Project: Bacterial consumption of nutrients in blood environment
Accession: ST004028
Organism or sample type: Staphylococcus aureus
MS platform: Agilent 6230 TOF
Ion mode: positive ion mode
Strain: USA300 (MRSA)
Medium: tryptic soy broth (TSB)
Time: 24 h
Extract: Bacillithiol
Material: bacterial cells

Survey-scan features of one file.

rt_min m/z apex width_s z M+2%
12.11 375.111 6.4e3 15 - -
12.11 189.582 6.3e3 10 - -
12.11 231.005 6.0e3 27 - -
12.11 394.252 6.0e3 68 - -
12.11 61.991 5.9e3 36 - -
12.11 376.129 5.9e3 36 - -
12.12 265.184 3.9e4 19 - -
12.12 177.096 2.2e4 33 2 -
12.12 385.305 1.2e4 29 - -
12.12 629.403 9.3e3 9 - -
12.12 189.082 7.8e3 17 - -
12.12 81.521 7.8e3 26 - -
12.12 355.227 7.3e3 17 - -
12.12 413.302 6.1e3 4 - -
12.12 58.008 5.8e3 39 - -
12.14 170.096 3.6e4 7 - -
12.14 621.378 3.4e4 7 1 -
12.14 173.082 1.7e4 30 - -
12.14 109.040 1.5e4 35 - -
12.14 400.314 6.0e3 17 - -
12.16 241.208 3.5e4 12 - -
12.16 635.370 2.9e4 7 1 -
12.16 160.079 1.0e4 34 - -
12.16 222.198 7.6e3 9 - -
12.16 186.118 7.5e3 11 - -
12.16 252.209 7.0e3 9 - -
12.17 217.591 2.0e4 37 - -
12.19 75.097 2.5e4 16 - -
12.19 232.174 8.5e3 10 - -
12.21 393.143 8.2e3 40 - -
12.21 158.157 7.4e3 11 - -
12.21 319.242 7.1e3 20 - -
12.22 51.058 1.7e4 7 - -
12.22 235.170 1.2e4 9 - -
12.22 71.571 1.2e4 11 - -
12.22 296.126 1.2e4 5 - -
12.22 103.080 1.1e4 10 - -
12.22 224.136 6.6e3 8 - -
12.24 101.581 3.3e4 8 - -
12.24 229.171 3.2e4 13 - -
